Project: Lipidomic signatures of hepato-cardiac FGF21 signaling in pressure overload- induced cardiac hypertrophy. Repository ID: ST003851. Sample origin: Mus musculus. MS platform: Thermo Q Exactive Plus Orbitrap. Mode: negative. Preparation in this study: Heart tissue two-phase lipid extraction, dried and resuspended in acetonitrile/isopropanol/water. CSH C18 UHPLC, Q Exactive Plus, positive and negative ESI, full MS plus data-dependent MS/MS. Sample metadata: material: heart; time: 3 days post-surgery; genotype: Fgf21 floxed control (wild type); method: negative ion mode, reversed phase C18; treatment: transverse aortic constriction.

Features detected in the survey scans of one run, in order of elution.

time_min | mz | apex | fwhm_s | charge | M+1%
5.29 | 551.0335 | 8.7e4 | 94 | - | -
5.29 | 245.0038 | 7.8e4 | 5 | - | -
5.29 | 239.0143 | 7.0e4 | 42 | - | -
5.29 | 195.0063 | 6.3e4 | 7 | - | -
5.29 | 591.0281 | 6.2e4 | 23 | - | -
5.30 | 230.9881 | 9.5e4 | 18 | - | -
5.30 | 421.0120 | 7.7e4 | 12 | - | -
5.30 | 347.0140 | 7.3e4 | 94 | - | -
5.32 | 340.8601 | 1.8e5 | 18 | - | -
5.32 | 220.8867 | 1.6e5 | 8 | - | -
5.32 | 212.9970 | 9.3e4 | 5 | - | -
5.32 | 541.0311 | 7.8e4 | 94 | - | -
5.32 | 509.0242 | 7.2e4 | 35 | - | -
5.32 | 287.0126 | 7.0e4 | 58 | - | -
5.32 | 216.9924 | 6.9e4 | 68 | - | -
5.32 | 249.9781 | 6.4e4 | 26 | - | -
5.33 | 1024.4928 | 3.2e5 | 18 | - | -
5.33 | 339.0087 | 1.2e5 | 118 | - | -
5.33 | 597.0187 | 8.6e4 | 16 | - | -
5.33 | 223.0194 | 8.5e4 | 40 | - | -
5.33 | 615.0461 | 8.5e4 | 24 | - | -
5.33 | 681.0381 | 6.3e4 | 30 | - | -
5.34 | 736.4939 | 1.9e5 | 5 | 1 | 37
5.34 | 942.5488 | 1.7e5 | 17 | 1 | 64
5.34 | 455.0143 | 1.0e5 | 89 | - | -
5.34 | 515.0152 | 9.1e4 | 13 | - | -
5.34 | 245.0040 | 8.9e4 | 11 | - | -
5.34 | 547.0216 | 8.9e4 | 100 | - | -
5.34 | 401.0059 | 8.8e4 | 82 | - | -
5.34 | 345.0183 | 7.4e4 | 15 | - | -
5.34 | 649.0327 | 7.0e4 | 16 | - | -
5.34 | 621.0381 | 6.8e4 | 73 | - | -
5.34 | 613.0307 | 6.6e4 | 15 | - | -
5.34 | 269.0055 | 6.4e4 | 85 | - | -
5.34 | 286.9963 | 6.3e4 | 41 | - | -
5.34 | 527.0152 | 6.3e4 | 28 | - | -
5.35 | 487.0205 | 1.1e5 | 43 | - | -
5.35 | 281.0056 | 8.8e4 | 25 | - | -
5.35 | 842.5350 | 8.5e4 | 7 | - | -
5.35 | 429.0178 | 6.7e4 | 21 | - | -
5.35 | 565.0121 | 6.6e4 | 34 | - | -
5.35 | 305.0033 | 6.4e4 | 49 | - | -
5.36 | 162.8921 | 1.9e5 | 12 | - | -
5.36 | 763.5127 | 1.6e5 | 5 | - | -
5.36 | 195.0065 | 8.9e4 | 21 | - | -
5.36 | 625.0498 | 8.6e4 | 98 | - | -
5.36 | 860.5283 | 8.5e4 | 8 | - | -
5.36 | 180.9724 | 7.9e4 | 34 | - | -
5.36 | 445.0317 | 7.7e4 | 5 | - | -
5.36 | 571.0409 | 6.6e4 | 64 | - | -
5.36 | 589.0317 | 6.5e4 | 32 | - | -
5.36 | 231.0082 | 6.4e4 | 38 | - | -
5.36 | 651.0278 | 6.3e4 | 8 | - | -
5.38 | 989.5414 | 2.6e5 | 12 | 1 | 47
5.38 | 1025.4939 | 1.6e5 | 17 | - | -
5.38 | 501.0363 | 1.0e5 | 86 | - | -
5.38 | 301.0119 | 9.3e4 | 67 | - | -
5.38 | 583.0398 | 9.1e4 | 90 | - | -
5.38 | 623.0538 | 8.2e4 | 7 | - | -
5.38 | 283.0213 | 7.5e4 | 6 | - | -
5.38 | 190.8873 | 7.4e4 | 14 | - | -
5.38 | 200.9392 | 7.2e4 | 10 | - | -
5.38 | 655.0599 | 7.1e4 | 5 | - | -
5.38 | 249.0155 | 6.7e4 | 59 | - | -
5.39 | 864.5326 | 2.3e5 | 13 | 1 | 59
5.39 | 198.9409 | 8.6e4 | 24 | - | -
5.39 | 873.7119 | 6.6e4 | 5 | - | -
5.39 | 816.5248 | 6.5e4 | 7 | - | -
5.39 | 206.9416 | 6.4e4 | 13 | - | -
5.40 | 828.5190 | 3.3e5 | 8 | 1 | 51
5.40 | 852.5768 | 1.2e5 | 8 | - | -
5.40 | 202.9388 | 1.1e5 | 31 | - | -
5.40 | 879.5747 | 9.6e4 | 8 | - | -
5.40 | 164.8942 | 9.1e4 | 17 | - | -
5.40 | 557.0251 | 8.9e4 | 9 | - | -
5.40 | 531.0269 | 7.7e4 | 17 | - | -
5.40 | 639.0656 | 7.4e4 | 27 | - | -
5.40 | 207.0042 | 6.9e4 | 52 | - | -
5.40 | 435.0275 | 6.4e4 | 46 | - | -
5.40 | 312.9922 | 6.3e4 | 20 | - | -
5.40 | 525.0559 | 6.3e4 | 47 | - | -
5.41 | 173.9250 | 2.4e5 | 14 | - | -
5.41 | 891.5505 | 1.3e5 | 10 | 1 | 47
5.41 | 928.5119 | 1.1e5 | 11 | 1 | 90
5.41 | 437.0233 | 1.1e5 | 61 | - | -
5.41 | 333.0186 | 9.8e4 | 60 | - | -
5.41 | 569.0242 | 9.4e4 | 32 | - | -
5.41 | 505.0118 | 6.6e4 | 21 | - | -
5.41 | 215.0917 | 6.6e4 | 16 | - | -
5.41 | 517.0114 | 6.4e4 | 16 | - | -
5.41 | 611.0708 | 6.2e4 | 12 | - | -
5.42 | 156.8935 | 1.2e5 | 11 | - | -
5.42 | 866.5309 | 1.0e5 | 7 | - | -
5.42 | 158.8918 | 7.8e4 | 14 | - | -
5.42 | 505.0497 | 7.8e4 | 28 | - | -
5.42 | 707.0531 | 7.7e4 | 23 | - | -
5.42 | 561.0186 | 6.8e4 | 19 | - | -
5.42 | 343.0025 | 6.5e4 | 11 | - | -
5.43 | 816.5459 | 1.1e5 | 8 | - | -
5.43 | 293.1763 | 9.5e4 | 91 | - | -
5.43 | 367.0205 | 7.5e4 | 64 | - | -
5.43 | 274.9960 | 7.1e4 | 21 | - | -
5.44 | 909.4221 | 2.6e5 | 8 | 1 | 48
5.44 | 579.0279 | 1.0e5 | 43 | - | -
5.44 | 547.0584 | 9.9e4 | 59 | - | -
5.44 | 860.4190 | 9.8e4 | 8 | 1 | 64
5.44 | 201.9399 | 9.2e4 | 19 | - | -
5.44 | 212.9970 | 8.4e4 | 6 | - | -
5.44 | 379.0209 | 8.3e4 | 38 | - | -
5.44 | 543.0466 | 8.3e4 | 39 | - | -
5.44 | 431.0161 | 8.1e4 | 79 | - | -
5.44 | 609.0554 | 7.7e4 | 6 | - | -
5.44 | 332.9985 | 7.5e4 | 4 | - | -
5.44 | 173.0020 | 7.4e4 | 63 | - | -
5.44 | 515.0517 | 7.2e4 | 49 | - | -
5.44 | 531.0465 | 7.0e4 | 10 | - | -
5.44 | 286.9962 | 6.8e4 | 16 | - | -
5.44 | 653.0448 | 6.8e4 | 26 | - | -
5.45 | 355.0203 | 1.6e5 | 103 | - | -
5.45 | 291.0074 | 1.5e5 | 19 | - | -
5.45 | 908.4227 | 1.3e5 | 7 | - | -
5.45 | 383.0155 | 1.2e5 | 39 | - | -
5.45 | 497.0245 | 9.9e4 | 80 | - | -
5.45 | 395.0153 | 8.8e4 | 15 | - | -
5.45 | 585.0186 | 8.5e4 | 15 | - | -
5.45 | 853.5805 | 7.6e4 | 12 | - | -
5.45 | 348.9935 | 7.3e4 | 64 | - | -
5.45 | 623.0345 | 7.2e4 | 85 | - | -
5.45 | 411.0102 | 6.8e4 | 25 | - | -
5.45 | 467.0142 | 6.8e4 | 63 | - | -
5.45 | 411.0466 | 6.6e4 | 17 | - | -
5.45 | 485.0247 | 6.5e4 | 58 | - | -
5.45 | 563.0337 | 6.4e4 | 55 | - | -
5.45 | 693.4715 | 6.3e4 | 6 | - | -
5.46 | 1022.4923 | 2.9e5 | 17 | - | -
5.46 | 790.5035 | 2.1e5 | 9 | 1 | 54
5.46 | 340.8600 | 1.4e5 | 15 | - | -
5.46 | 257.0052 | 9.4e4 | 50 | - | -
5.46 | 267.0064 | 8.8e4 | 77 | - | -
5.46 | 511.0400 | 8.5e4 | 25 | - | -
5.46 | 409.0309 | 7.8e4 | 14 | - | -
5.46 | 491.0341 | 7.8e4 | 95 | - | -
5.46 | 331.0029 | 7.5e4 | 57 | - | -
5.46 | 277.0107 | 7.4e4 | 24 | - | -
5.46 | 507.0283 | 7.2e4 | 15 | - | -
5.46 | 575.0528 | 7.1e4 | 45 | - | -
5.46 | 499.0211 | 6.9e4 | 10 | - | -
5.46 | 411.0276 | 6.9e4 | 9 | - | -
5.46 | 199.0015 | 6.5e4 | 27 | - | -
5.46 | 627.0452 | 6.3e4 | 4 | - | -
5.46 | 605.0437 | 6.2e4 | 17 | - | -
5.47 | 387.0267 | 1.0e5 | 19 | - | -
5.47 | 451.0392 | 8.8e4 | 100 | - | -
5.47 | 559.0215 | 8.7e4 | 42 | - | -
5.47 | 475.0222 | 8.1e4 | 33 | - | -
5.47 | 358.9957 | 7.6e4 | 17 | - | -
5.47 | 513.0361 | 6.8e4 | 58 | - | -
5.47 | 236.9789 | 6.2e4 | 14 | - | -
5.48 | 289.0117 | 1.1e5 | 14 | - | -
5.48 | 413.0059 | 8.0e4 | 56 | - | -
5.48 | 403.0215 | 7.2e4 | 44 | - | -
5.48 | 401.0426 | 6.9e4 | 86 | - | -
5.48 | 619.0215 | 6.6e4 | 60 | - | -
5.49 | 806.5353 | 2.1e5 | 10 | 1 | 46
5.49 | 259.0010 | 1.7e5 | 105 | - | -
5.49 | 212.9973 | 1.2e5 | 8 | - | -
5.49 | 593.0439 | 1.0e5 | 5 | - | -
5.49 | 287.0126 | 7.9e4 | 57 | - | -
5.49 | 537.0180 | 7.0e4 | 102 | - | -
5.49 | 327.0079 | 6.7e4 | 17 | - | -
5.49 | 577.0489 | 6.5e4 | 10 | - | -
5.50 | 229.0089 | 1.2e5 | 62 | - | -
5.50 | 469.0295 | 1.0e5 | 99 | - | -
5.50 | 371.0151 | 8.7e4 | 17 | - | -
5.50 | 224.9979 | 7.8e4 | 102 | - | -
5.50 | 495.0286 | 6.5e4 | 53 | - | -
5.50 | 545.0059 | 6.3e4 | 14 | - | -
5.52 | 835.5263 | 1.7e5 | 8 | - | -
5.52 | 218.9879 | 1.2e5 | 6 | - | -
5.52 | 295.0014 | 9.0e4 | 53 | - | -
5.52 | 661.0317 | 7.1e4 | 73 | - | -
5.52 | 208.9836 | 6.8e4 | 48 | - | -
5.52 | 465.0546 | 6.4e4 | 10 | - | -
5.53 | 233.0039 | 1.3e5 | 119 | - | -
5.53 | 162.9976 | 9.4e4 | 60 | - | -
5.53 | 573.0374 | 7.9e4 | 63 | - | -
5.54 | 433.0119 | 1.1e5 | 18 | - | -
5.54 | 780.4982 | 6.5e4 | 8 | - | -
5.54 | 691.0416 | 6.4e4 | 11 | - | -
5.55 | 313.0122 | 6.7e4 | 27 | - | -
5.56 | 245.0041 | 9.6e4 | 19 | - | -
5.56 | 368.9998 | 8.4e4 | 25 | - | -
5.56 | 315.0078 | 8.2e4 | 101 | - | -
5.56 | 423.0083 | 7.9e4 | 21 | - | -
5.56 | 821.5355 | 7.0e4 | 8 | - | -
5.56 | 179.0114 | 6.3e4 | 14 | - | -
5.57 | 909.5514 | 2.3e5 | 7 | 1 | 57
5.57 | 719.4879 | 1.8e5 | 14 | 1 | 57
5.57 | 262.9951 | 9.9e4 | 24 | - | -
5.57 | 300.9919 | 9.1e4 | 56 | - | -
